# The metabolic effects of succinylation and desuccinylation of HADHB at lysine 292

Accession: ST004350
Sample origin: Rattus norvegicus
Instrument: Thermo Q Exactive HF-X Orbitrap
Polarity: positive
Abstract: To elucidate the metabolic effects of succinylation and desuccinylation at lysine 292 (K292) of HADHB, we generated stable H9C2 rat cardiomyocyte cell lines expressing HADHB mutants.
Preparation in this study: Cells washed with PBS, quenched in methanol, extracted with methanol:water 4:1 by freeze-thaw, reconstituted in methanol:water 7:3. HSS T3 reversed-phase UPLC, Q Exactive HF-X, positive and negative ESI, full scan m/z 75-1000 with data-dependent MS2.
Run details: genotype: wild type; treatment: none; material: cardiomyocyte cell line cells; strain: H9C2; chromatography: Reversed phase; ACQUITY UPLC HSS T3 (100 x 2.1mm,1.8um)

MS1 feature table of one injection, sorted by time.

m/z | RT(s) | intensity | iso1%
891.6391 | 194 | 1.7e6 | -
891.4952 | 194 | 1.5e6 | -
338.4467 | 195 | 6.1e6 | 21
430.0111 | 195 | 5.0e6 | -
344.0091 | 195 | 4.7e6 | -
322.1770 | 195 | 3.7e6 | 22
265.1766 | 195 | 3.5e6 | 37
891.7818 | 195 | 2.1e6 | -
274.1087 | 195 | 2.0e6 | -
450.5936 | 195 | 1.8e6 | 60
891.9244 | 195 | 1.8e6 | -
183.1128 | 195 | 1.6e6 | -
423.5706 | 195 | 1.4e6 | -
572.6745 | 195 | 8.8e5 | 93
503.1945 | 195 | 8.3e5 | -
595.2925 | 196 | 2.2e6 | 62
828.0840 | 196 | 1.5e6 | -
344.6100 | 196 | 1.4e6 | -
506.0183 | 196 | 1.2e6 | -
891.3520 | 196 | 1.1e6 | -
430.5116 | 196 | 9.7e5 | -
168.1239 | 196 | 7.7e5 | -
136.0757 | 197 | 4.5e6 | -
120.0560 | 197 | 2.0e6 | -
505.7670 | 197 | 1.4e6 | 78
277.1174 | 197 | 1.3e6 | -
355.0705 | 197 | 8.6e5 | -
352.3062 | 197 | 7.8e5 | -
429.7599 | 197 | 4.8e6 | 55
344.2100 | 197 | 4.8e6 | -
212.1182 | 197 | 3.8e6 | -
459.2815 | 197 | 3.7e6 | 27
245.5909 | 197 | 3.6e6 | 22
490.1739 | 197 | 3.2e6 | 23
344.4100 | 197 | 2.6e6 | -
197.0789 | 197 | 1.2e6 | -
390.9825 | 197 | 1.0e6 | -
233.0949 | 198 | 7.0e6 | 11
481.2621 | 198 | 3.8e6 | 25
497.2341 | 198 | 1.9e6 | -
576.0512 | 198 | 1.5e6 | -
880.3575 | 198 | 1.5e6 | -
316.5790 | 198 | 1.0e6 | -
83.0665 | 198 | 9.1e5 | -
291.1003 | 198 | 8.6e5 | -
555.8069 | 199 | 1.7e6 | -
495.6074 | 199 | 1.1e6 | 67
724.3660 | 199 | 1.0e6 | -
240.1590 | 199 | 8.0e5 | -
418.7173 | 200 | 1.9e6 | -
585.6620 | 200 | 1.1e6 | -
514.7838 | 200 | 1.1e6 | -
577.3099 | 200 | 1.0e6 | -
529.3015 | 200 | 1.0e6 | -
359.6980 | 200 | 9.8e5 | -
616.3245 | 200 | 9.0e5 | -
391.9713 | 200 | 2.0e6 | -
359.4476 | 200 | 1.4e6 | -
418.4691 | 200 | 1.4e6 | 70
602.3042 | 200 | 1.2e6 | -
525.1106 | 200 | 1.0e6 | -
359.1966 | 200 | 9.9e5 | -
124.1122 | 200 | 8.6e5 | -
232.1541 | 200 | 7.8e5 | -
142.1225 | 201 | 3.0e6 | -
391.7186 | 201 | 2.2e6 | 49
530.7699 | 201 | 1.3e6 | -
457.8601 | 201 | 1.2e6 | -
83.0667 | 201 | 8.3e5 | -
446.4541 | 202 | 1.1e7 | -
446.2570 | 202 | 8.3e6 | -
557.8177 | 202 | 6.7e6 | 43
446.6566 | 202 | 6.7e6 | -
557.5696 | 202 | 6.0e6 | 75
188.1280 | 202 | 5.8e6 | -
170.1172 | 202 | 5.1e6 | -
313.0253 | 202 | 3.3e6 | -
312.8586 | 202 | 3.3e6 | -
719.4238 | 202 | 3.2e6 | 80
446.8554 | 202 | 3.0e6 | -
414.2425 | 202 | 2.9e6 | 68
210.1096 | 202 | 2.7e6 | -
289.0675 | 202 | 2.1e6 | -
627.8342 | 202 | 1.9e6 | 62
300.0901 | 202 | 1.8e6 | -
679.0514 | 202 | 1.8e6 | 111
462.4951 | 202 | 1.5e6 | -
267.1203 | 202 | 1.2e6 | -
237.1097 | 202 | 1.1e6 | -
222.0554 | 202 | 1.0e6 | -
272.1849 | 202 | 9.2e5 | -
338.6879 | 202 | 8.9e5 | -
575.1321 | 203 | 4.9e6 | 31
558.0648 | 203 | 4.1e6 | -
351.8640 | 203 | 3.8e6 | 55
416.0944 | 203 | 1.4e6 | -
743.0881 | 203 | 1.3e6 | 131
209.1161 | 203 | 9.4e5 | -
470.1583 | 203 | 8.8e5 | -
329.1580 | 203 | 7.8e5 | -
107.0857 | 203 | 4.2e6 | -
169.1223 | 203 | 3.6e6 | -
151.1118 | 203 | 3.2e6 | -
144.9824 | 203 | 2.1e6 | -
174.1129 | 203 | 1.9e6 | -
553.4716 | 203 | 1.4e6 | -
204.0687 | 203 | 8.2e5 | -
123.1169 | 204 | 6.6e6 | -
313.1933 | 204 | 1.4e6 | -
613.3214 | 204 | 1.4e6 | 62
559.3205 | 204 | 1.3e6 | -
245.1867 | 204 | 1.2e6 | -
97.0891 | 204 | 8.1e5 | -
133.1011 | 204 | 8.1e5 | -
558.5672 | 204 | 7.9e5 | -
84.0812 | 205 | 8.1e6 | -
433.2456 | 205 | 3.9e6 | 21
382.0988 | 205 | 3.6e6 | 37
733.4318 | 205 | 3.2e6 | 83
525.2852 | 205 | 2.3e6 | -
503.3054 | 205 | 2.1e6 | -
204.1234 | 205 | 1.7e6 | -
375.4292 | 205 | 1.5e6 | -
447.0569 | 205 | 1.1e6 | -
193.1704 | 205 | 8.4e5 | -
158.1175 | 205 | 8.3e5 | -
206.9917 | 205 | 7.8e5 | -
83.0667 | 205 | 7.7e5 | -
258.1153 | 206 | 3.7e6 | -
298.1084 | 206 | 3.1e6 | -
438.1367 | 206 | 3.0e6 | -
761.1921 | 206 | 2.4e6 | 43
126.0918 | 206 | 1.7e6 | -
341.9498 | 206 | 1.7e6 | -
230.1207 | 206 | 1.7e6 | -
384.5360 | 206 | 1.5e6 | -
224.0743 | 206 | 1.0e6 | -
420.1790 | 206 | 9.4e5 | -
553.6680 | 206 | 8.4e5 | -
610.3160 | 206 | 8.0e5 | -
192.0631 | 206 | 7.8e5 | -
341.6990 | 206 | 2.5e6 | 30
170.0815 | 206 | 1.9e6 | -
242.1097 | 206 | 1.4e6 | -
202.0897 | 206 | 1.2e6 | -
211.0948 | 206 | 8.8e5 | -
126.0333 | 206 | 8.7e5 | -
390.5344 | 207 | 8.4e6 | 73
128.1073 | 207 | 4.1e6 | -
199.0946 | 207 | 3.5e6 | -
322.1772 | 207 | 3.3e6 | -
295.0758 | 207 | 1.5e6 | -
113.0964 | 207 | 1.2e6 | -
560.3144 | 207 | 1.2e6 | -
211.1446 | 208 | 1.5e6 | -
188.1432 | 208 | 1.2e6 | -
138.0549 | 208 | 1.2e6 | -
585.7904 | 208 | 1.1e6 | -
552.6206 | 208 | 1.0e6 | -
202.9698 | 208 | 1.0e6 | -
375.2293 | 208 | 8.3e5 | -
407.2016 | 209 | 6.6e6 | 56
260.1862 | 209 | 1.9e6 | -
403.0479 | 209 | 1.7e6 | -
514.2877 | 209 | 1.6e6 | 100
609.8469 | 209 | 1.6e6 | -
120.0256 | 209 | 8.9e5 | -
147.0309 | 209 | 8.0e5 | -
75.0578 | 209 | 8.0e5 | -
529.2879 | 209 | 2.9e6 | 63
838.0730 | 209 | 2.1e6 | 82
222.1701 | 209 | 2.0e6 | -
500.2761 | 209 | 1.7e6 | 55
269.1359 | 209 | 1.5e6 | -
234.1491 | 209 | 1.4e6 | -
531.1032 | 209 | 1.3e6 | -
464.2068 | 209 | 1.1e6 | -
472.2795 | 209 | 1.1e6 | -
229.1436 | 209 | 9.9e5 | -
466.5892 | 209 | 9.8e5 | -
537.1658 | 209 | 7.9e5 | -
128.0530 | 210 | 8.4e6 | 13
705.2290 | 210 | 7.6e6 | 44
336.1096 | 210 | 4.3e6 | -
395.2242 | 210 | 2.7e6 | 47
631.6170 | 210 | 2.7e6 | 49
189.0692 | 210 | 1.9e6 | -
618.0775 | 210 | 1.5e6 | -
199.1326 | 210 | 1.3e6 | -
372.2584 | 210 | 1.0e6 | -
375.1272 | 210 | 9.7e5 | -
250.1104 | 210 | 9.7e5 | -
214.0897 | 210 | 9.4e5 | -
98.9808 | 210 | 8.3e5 | -
95.0689 | 210 | 8.2e5 | -
83.0500 | 210 | 8.0e5 | -
564.3596 | 211 | 7.2e6 | 28
441.0898 | 211 | 6.1e6 | 18
505.4942 | 211 | 5.2e6 | -
263.1214 | 211 | 4.8e6 | 18
